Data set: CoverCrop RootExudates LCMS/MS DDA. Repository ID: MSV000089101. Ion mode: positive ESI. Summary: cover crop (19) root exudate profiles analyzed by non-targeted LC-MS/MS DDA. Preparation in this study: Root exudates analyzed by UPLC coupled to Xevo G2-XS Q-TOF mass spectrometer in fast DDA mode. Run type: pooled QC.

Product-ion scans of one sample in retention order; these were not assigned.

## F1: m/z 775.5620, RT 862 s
186.121 [8436] 247.106 [6560] 257.173 [7185] 300.009 [6560] 407.233 [5622] 513.344 [5622] 691.140 [5622] 723.640 [9999] 757.541 [6560]

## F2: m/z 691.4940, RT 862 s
159.006 [4558] 208.061 [2734] 279.160 [3646] 291.196 [3646] 504.482 [3038] 549.194 [6535] 656.632 [6076] 673.615 [3191] 691.489 [9999]

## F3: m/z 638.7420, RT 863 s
461.953 [9999] 490.083 [3471] 525.787 [5831] 575.480 [2777] 590.047 [3331] 592.068 [3750] 593.266 [2777]

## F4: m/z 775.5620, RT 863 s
157.106 [6001] 205.125 [9115] 378.683 [9999] 420.231 [5334] 448.276 [4002] 499.208 [4444] 548.315 [6891] 561.563 [4223] 622.169 [4668] 633.457 [4223] 648.555 [5334] 739.592 [9115] 747.635 [5334]

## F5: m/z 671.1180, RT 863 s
90.091 [3702] 173.114 [4444] 186.121 [5000] 277.207 [4444] 313.317 [4627] 330.196 [3888] 351.223 [3702] 379.243 [3702] 389.256 [6666] 409.752 [5000] 459.273 [3702] 467.296 [5555] 467.317 [5183] 474.453 [6294] 496.838 [9999] 497.343 [9255] 524.343 [4072] 583.393 [6108] 612.390 [5741] 622.414 [6294] 630.387 [7777] 649.936 [4444]

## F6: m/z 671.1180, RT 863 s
109.099 [3214] 117.094 [3393] 129.048 [3747] 133.083 [3393] 134.082 [3214] 214.139 [4463] 239.188 [3572] 313.194 [6246] 331.094 [3926] 351.229 [3393] 389.254 [3747] 389.270 [3747] 416.167 [3214] 445.261 [3572] 447.279 [6785] 523.474 [3214] 554.871 [3214] 612.413 [3747] 621.453 [9999] 631.377 [4821] 640.506 [3393] 656.961 [7852]

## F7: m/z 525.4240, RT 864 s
89.052 [2521] 89.061 [1565] 89.069 [5218] 129.117 [3391] 133.087 [9999] 151.073 [2086] 177.110 [2174] 177.117 [5581] 239.149 [1739] 327.201 [3739] 445.273 [1739] 480.248 [2174] 515.545 [1826] 515.582 [2521]

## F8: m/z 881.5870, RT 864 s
85.104 [601] 125.131 [802] 175.132 [573] 233.171 [1889] 284.727 [716] 320.231 [573] 328.909 [1031] 417.378 [515] 523.392 [745] 544.358 [544] 585.510 [515] 741.628 [745] 761.551 [573] 771.022 [859] 790.558 [544] 863.764 [1604] 876.632 [515] 881.585 [9999]

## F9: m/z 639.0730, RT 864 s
141.127 [1099] 227.170 [1256] 250.179 [1308] 303.281 [1361] 369.273 [994] 382.219 [1936] 509.143 [942] 555.125 [942] 558.928 [1099] 585.562 [9999] 639.067 [4531]

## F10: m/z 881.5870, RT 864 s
115.078 [5000] 159.142 [3789] 203.062 [3182] 217.151 [2727] 263.184 [2727] 275.191 [3789] 349.269 [3789] 451.371 [4244] 464.844 [4698] 548.338 [5453] 555.890 [3486] 576.972 [5453] 662.863 [3939] 698.499 [3636] 755.571 [4393] 781.449 [3939] 800.964 [3030] 835.534 [3182] 841.457 [3939] 853.568 [9999] 863.732 [5152] 874.882 [5305]

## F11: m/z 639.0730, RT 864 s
118.068 [7598] 128.043 [7202] 226.144 [9202] 331.119 [8400] 335.220 [7202] 449.308 [7999] 494.178 [7999] 533.207 [9999] 581.348 [8801] 611.375 [7202]

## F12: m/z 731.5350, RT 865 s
100.129 [5968] 177.120 [6614] 226.110 [3064] 273.180 [4033] 337.978 [3548] 355.068 [6128] 369.144 [3225] 502.319 [3548] 543.215 [3225] 558.325 [5159] 577.597 [3387] 585.581 [3387] 617.374 [3387] 674.488 [3064] 688.427 [3710] 690.935 [9999] 690.963 [4840] 703.845 [9034] 716.778 [4677]

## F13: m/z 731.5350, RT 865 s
89.057 [536] 158.984 [585] 220.135 [464] 223.153 [512] 232.198 [659] 239.059 [585] 347.134 [805] 387.250 [488] 478.213 [536] 486.933 [536] 513.014 [536] 523.472 [903] 547.344 [512] 640.413 [464] 641.497 [1000] 655.469 [464] 672.931 [439] 692.737 [439] 698.506 [1950] 714.738 [464] 715.352 [536] 731.544 [9999]

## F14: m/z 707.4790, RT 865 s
115.079 [820] 115.113 [679] 233.173 [934] 320.748 [622] 389.097 [679] 435.246 [679] 442.270 [594] 536.433 [509] 541.115 [509] 551.334 [594] 564.456 [622] 571.093 [594] 580.488 [509] 607.382 [1300] 607.409 [3659] 609.154 [509] 616.432 [792] 617.413 [509] 663.437 [3281] 663.469 [1548] 663.485 [679] 707.479 [9999]

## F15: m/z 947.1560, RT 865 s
186.126 [591] 350.207 [500] 630.514 [614] 704.979 [409] 723.075 [409] 740.513 [409] 814.821 [477] 930.852 [432] 947.156 [9999]

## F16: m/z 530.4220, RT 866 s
181.134 [3922] 198.136 [5883] 250.134 [4118] 278.164 [3726] 298.167 [9999] 377.208 [3530] 489.450 [3726] 530.414 [3726]

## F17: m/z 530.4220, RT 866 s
214.993 [4230] 218.160 [5192] 267.085 [4615] 275.203 [4807] 277.130 [3845] 277.155 [5192] 285.221 [4230] 316.969 [4422] 325.400 [4615] 337.234 [3653] 421.286 [5382] 423.774 [3653] 456.195 [5766] 483.287 [3653] 485.361 [9999] 491.236 [4038] 513.245 [3460] 520.507 [3845]

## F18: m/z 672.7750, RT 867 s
240.159 [1159] 305.219 [522] 371.158 [522] 434.282 [522] 518.969 [579] 523.765 [522] 586.157 [522] 610.398 [579] 627.448 [667] 643.573 [841] 655.605 [550] 661.859 [579] 672.780 [9999]

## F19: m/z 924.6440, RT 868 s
151.110 [480] 349.262 [900] 356.068 [360] 371.095 [480] 374.101 [400] 377.192 [360] 445.122 [440] 447.126 [380] 467.407 [420] 503.104 [360] 521.136 [360] 721.322 [520] 873.597 [360] 875.106 [360] 883.971 [480] 924.642 [9999]

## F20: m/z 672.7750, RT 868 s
177.108 [323] 185.105 [1132] 400.278 [395] 411.147 [323] 414.166 [449] 417.261 [341] 509.476 [341] 537.066 [323] 542.325 [557] 587.297 [413] 592.661 [719] 614.407 [701] 631.475 [431] 634.867 [341] 672.784 [9999]

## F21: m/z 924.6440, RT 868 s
286.027 [421] 371.095 [400] 373.103 [947] 447.116 [421] 484.301 [379] 629.529 [379] 698.989 [505] 719.820 [842] 725.260 [421] 783.513 [484] 795.190 [379] 856.644 [610] 859.825 [379] 861.573 [379] 874.116 [421] 882.597 [463] 884.854 [442] 905.327 [631] 908.688 [505] 924.632 [9999]

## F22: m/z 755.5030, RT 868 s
191.141 [630] 266.172 [540] 299.014 [630] 397.338 [691] 488.050 [931] 493.350 [571] 503.323 [540] 515.162 [571] 557.353 [871] 610.406 [1411] 644.660 [871] 681.401 [540] 728.444 [601] 738.615 [540] 740.471 [1051] 755.508 [9999]

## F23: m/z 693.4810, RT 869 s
59.051 [129] 133.978 [204] 173.153 [211] 175.133 [184] 219.061 [129] 231.204 [150] 271.205 [157] 299.176 [252] 327.255 [266] 328.256 [143] 354.242 [164] 399.254 [129] 519.316 [198] 549.383 [443] 551.381 [348] 578.396 [232] 583.343 [164] 604.068 [225] 630.507 [204] 651.431 [164] 651.470 [238] 693.490 [9999]

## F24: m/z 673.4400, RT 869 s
215.107 [509] 430.098 [339] 459.275 [528] 460.272 [358] 465.660 [641] 592.873 [1527] 592.996 [471] 656.195 [490] 673.445 [9999]

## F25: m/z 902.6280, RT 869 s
230.265 [5716] 261.247 [7145] 586.408 [6285] 626.286 [5143] 658.066 [5143] 676.220 [6285] 741.665 [9999] 817.587 [6003] 817.649 [6572] 820.950 [5143] 875.362 [6858] 883.591 [7714] 884.773 [5716]

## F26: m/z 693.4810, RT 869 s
145.110 [413] 165.133 [241] 271.067 [826] 291.211 [229] 367.338 [206] 405.230 [298] 417.236 [241] 549.381 [1960] 550.270 [229] 550.405 [585] 553.722 [275] 605.866 [241] 652.472 [436] 657.485 [287] 657.542 [378] 673.454 [264] 693.483 [9999]

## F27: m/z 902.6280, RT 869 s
377.263 [517] 564.326 [372] 688.366 [414] 703.434 [517] 755.429 [848] 842.892 [393] 902.626 [9999]

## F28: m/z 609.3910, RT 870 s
222.282 [677] 292.900 [827] 357.838 [827] 387.175 [902] 397.046 [864] 400.972 [789] 403.350 [789] 439.244 [752] 464.945 [714] 478.324 [714] 490.320 [677] 496.825 [1203] 569.325 [1053] 594.031 [902] 609.399 [9999]

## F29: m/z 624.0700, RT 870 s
215.807 [900] 259.123 [776] 315.259 [900] 480.374 [869] 581.357 [559] 597.900 [652] 606.378 [807] 624.071 [9999]

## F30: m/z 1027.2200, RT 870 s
233.177 [9546] 354.834 [8639] 514.390 [8185] 816.772 [9546] 847.340 [8185] 881.676 [8185] 944.868 [9999] 1010.607 [9092]

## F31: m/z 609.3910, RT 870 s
235.240 [3397] 313.286 [3776] 354.025 [3963] 569.373 [6041] 569.427 [9999] 570.399 [3776]

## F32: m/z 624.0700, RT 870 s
287.312 [8059] 464.998 [7096] 474.298 [9999] 504.560 [8708] 543.333 [9029] 567.438 [8387] 569.315 [6451] 583.492 [6126] 616.430 [9029]

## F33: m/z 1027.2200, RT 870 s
115.077 [3999] 445.194 [9999] 445.275 [4199] 660.188 [5000] 748.918 [4799] 807.852 [4799] 857.876 [6397] 873.831 [5198] 947.566 [6397] 1013.043 [4799]

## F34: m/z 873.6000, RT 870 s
250.735 [56] 299.909 [121] 339.236 [61] 472.373 [65] 489.889 [100] 596.077 [75] 726.838 [65] 742.029 [75] 789.653 [56] 802.548 [58] 803.061 [84] 833.498 [54] 856.713 [98] 867.490 [79] 873.599 [9999]

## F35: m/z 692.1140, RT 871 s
157.099 [8335] 206.139 [6333] 282.225 [6333] 317.112 [6667] 353.313 [6333] 354.981 [6667] 355.245 [9999] 361.206 [6333] 412.454 [6667] 447.081 [6333] 463.355 [8001] 467.114 [9000] 557.524 [7002] 561.478 [6333] 624.003 [6667] 674.043 [8001] 678.104 [9000]

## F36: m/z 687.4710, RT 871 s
79.065 [1171] 117.092 [1118] 133.082 [1171] 191.141 [1011] 217.196 [1331] 289.210 [1011] 309.203 [1597] 321.311 [1065] 334.300 [1543] 384.249 [1065] 391.293 [8254] 392.397 [1118] 435.422 [2503] 438.349 [958] 464.303 [1384] 491.124 [958] 557.690 [1650] 561.365 [958] 599.457 [1118] 627.465 [1118] 632.303 [1011] 687.480 [9999]

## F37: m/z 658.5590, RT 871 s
133.089 [9999] 177.107 [2414] 177.125 [4253] 199.109 [2299] 259.202 [3906] 376.336 [2299] 385.338 [2068] 449.270 [3791] 489.034 [2068] 599.355 [2068] 621.529 [3561] 636.420 [2184]

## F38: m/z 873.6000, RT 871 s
117.093 [68] 174.155 [57] 437.738 [59] 632.943 [64] 661.855 [57] 706.431 [86] 814.611 [61] 845.003 [90] 845.487 [53] 845.622 [57] 850.138 [61] 873.597 [9999]

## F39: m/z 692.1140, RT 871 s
59.050 [9999] 87.047 [4390] 177.118 [5365] 229.099 [4876] 235.134 [4876] 239.055 [5853] 363.176 [5609] 386.220 [7072] 539.431 [4876] 568.527 [4390]

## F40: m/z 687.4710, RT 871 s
101.097 [5103] 104.107 [7959] 108.081 [4286] 117.086 [3673] 175.135 [4900] 176.130 [4083] 231.204 [5920] 233.145 [4900] 375.293 [3878] 563.440 [8366] 580.361 [9999] 585.508 [3673] 597.379 [4900] 673.668 [3878]

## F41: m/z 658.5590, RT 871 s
133.090 [6592] 177.116 [5457] 221.146 [4546] 264.283 [7503] 282.276 [4319] 323.104 [4773] 328.008 [8414] 332.312 [8184] 376.308 [4319] 392.288 [4773] 402.230 [5684] 459.286 [9999] 490.045 [4092] 609.397 [6592] 613.357 [5000] 623.460 [6138] 641.569 [4546]

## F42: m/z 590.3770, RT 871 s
142.128 [5366] 165.099 [8053] 274.995 [4636] 402.257 [6586] 403.883 [5609] 421.171 [5123] 428.883 [4390] 471.004 [5366] 498.280 [4390] 555.306 [4390] 555.555 [4636] 564.239 [4880] 580.720 [9999]

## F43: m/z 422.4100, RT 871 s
144.148 [464] 340.353 [9999] 340.366 [4936] 341.362 [2863]

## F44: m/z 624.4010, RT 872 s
223.130 [4446] 237.217 [4667] 259.212 [4667] 297.259 [5777] 318.004 [4222] 541.171 [4001] 573.463 [4667] 583.437 [9999] 605.054 [4890] 619.078 [4222]

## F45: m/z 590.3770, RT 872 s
96.924 [6941] 219.127 [5554] 319.195 [5554] 370.084 [8890] 409.394 [6667] 439.492 [5000] 443.355 [6109] 520.573 [6109] 550.378 [9999] 576.336 [8612] 580.538 [6109] 588.682 [5277]

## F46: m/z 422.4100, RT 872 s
340.358 [9999] 341.359 [2077] 404.361 [428]

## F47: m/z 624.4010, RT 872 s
87.044 [5999] 257.072 [5999] 261.141 [6333] 317.999 [8999] 321.247 [6999] 426.330 [5999] 463.247 [5999] 473.499 [9999] 551.273 [7333] 600.884 [6999] 607.498 [9999]

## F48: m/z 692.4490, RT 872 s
59.046 [204] 173.155 [204] 193.164 [227] 233.148 [272] 234.190 [318] 263.090 [363] 289.208 [341] 362.303 [227] 371.112 [238] 489.303 [204] 490.042 [261] 551.799 [897] 591.384 [307] 604.235 [295] 635.125 [250] 647.458 [204] 656.053 [227] 669.902 [375] 677.352 [272] 692.457 [9999]

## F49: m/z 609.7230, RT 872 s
57.072 [4092] 177.085 [4092] 215.982 [4092] 294.940 [4092] 309.321 [4092] 310.309 [4546] 341.234 [9999] 354.232 [4092] 506.165 [4319] 531.743 [8861] 580.039 [4092] 590.414 [5911] 591.595 [7045] 594.320 [6138]

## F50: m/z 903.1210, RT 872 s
194.163 [197] 306.001 [206] 506.132 [242] 574.492 [170] 581.988 [161] 635.357 [179] 668.014 [233] 737.252 [215] 762.048 [179] 814.544 [206] 861.938 [161] 863.041 [179] 874.102 [161] 875.531 [161] 903.131 [9999]

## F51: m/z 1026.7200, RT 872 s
523.300 [1984] 639.917 [871] 791.130 [2419] 807.076 [1548] 825.537 [1452] 857.035 [968] 959.654 [1210] 1026.727 [9999]

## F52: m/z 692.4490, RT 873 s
175.147 [8213] 315.058 [8568] 406.193 [6782] 459.279 [9283] 501.150 [9999] 565.360 [6427] 609.258 [7498] 621.387 [7143]

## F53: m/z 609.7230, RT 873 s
101.115 [6926] 231.182 [5386] 233.163 [4617] 238.182 [5128] 338.331 [6669] 356.108 [4617] 422.300 [4875] 461.395 [6669] 534.880 [4875] 536.120 [6411] 569.212 [6154] 569.346 [4617] 569.383 [9999] 590.068 [7952]

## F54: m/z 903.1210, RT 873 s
281.142 [416] 572.315 [427] 603.532 [230] 643.772 [219] 714.416 [329] 746.000 [219] 782.502 [307] 803.410 [263] 862.029 [263] 891.122 [197] 903.111 [9999]

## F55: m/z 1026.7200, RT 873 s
309.196 [382] 351.246 [486] 758.587 [348] 797.323 [608] 869.685 [868] 1004.836 [469] 1026.708 [9999]

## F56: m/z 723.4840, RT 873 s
245.220 [1966] 341.332 [1966] 394.224 [1475] 449.010 [2294] 479.238 [2294] 522.347 [1802] 556.350 [2540] 568.349 [1557] 583.452 [1557] 594.157 [1638] 625.529 [1638] 634.087 [9999] 637.426 [2049] 638.070 [1966] 682.976 [1475] 702.493 [1885] 703.958 [2377]

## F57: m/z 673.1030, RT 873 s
89.056 [532] 233.191 [905] 249.134 [532] 287.210 [719] 400.298 [1251] 459.284 [532] 548.481 [532] 588.499 [1038] 611.552 [532] 627.409 [772] 629.550 [639] 633.404 [1144] 639.041 [772] 673.109 [9999]

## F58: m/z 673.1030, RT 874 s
332.995 [2268] 416.811 [1481] 417.258 [1158] 434.725 [926] 461.269 [2731] 518.508 [1158] 567.472 [880] 597.878 [1065] 628.325 [833] 655.615 [926] 668.406 [1112] 673.113 [9999]

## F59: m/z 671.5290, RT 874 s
117.091 [4042] 133.086 [5319] 175.129 [9999] 319.306 [9999] 405.270 [4042] 459.272 [4042] 475.293 [3828] 493.474 [4467] 556.372 [4467] 560.085 [6167] 564.729 [4467] 569.431 [7443] 587.243 [4253] 635.608 [3828] 653.626 [6595]

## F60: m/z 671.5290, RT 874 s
156.111 [758] 175.138 [1136] 199.165 [1099] 265.160 [1136] 287.149 [909] 296.208 [720] 311.123 [682] 361.199 [1478] 369.361 [682] 398.151 [720] 410.362 [682] 416.057 [682] 438.297 [1516] 461.436 [720] 504.334 [758] 504.823 [758] 505.327 [833] 603.390 [909] 638.750 [1288] 650.043 [2046] 652.647 [1136] 671.524 [9999]

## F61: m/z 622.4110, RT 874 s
117.092 [6982] 186.123 [2444] 207.069 [2444] 211.030 [3142] 216.162 [3027] 396.206 [2328] 399.380 [3142] 409.756 [2212] 430.275 [3259] 431.781 [3027] 450.402 [2328] 461.294 [2095] 622.418 [9999]

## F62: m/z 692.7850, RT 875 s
203.079 [2203] 255.246 [2479] 268.128 [2203] 291.229 [1652] 346.273 [3670] 351.865 [1744] 413.735 [2844] 439.227 [2569] 530.049 [2386] 562.890 [1744] 610.959 [3029] 635.438 [2754] 638.668 [9999] 656.326 [1744] 656.561 [3855] 657.527 [2111] 674.438 [2019]

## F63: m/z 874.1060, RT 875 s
451.309 [365] 591.290 [227] 650.373 [177] 676.950 [305] 679.478 [207] 702.708 [197] 710.140 [315] 711.629 [246] 726.146 [177] 792.892 [197] 823.971 [276] 827.510 [236] 838.708 [207] 840.842 [197] 858.487 [217] 874.105 [9999]
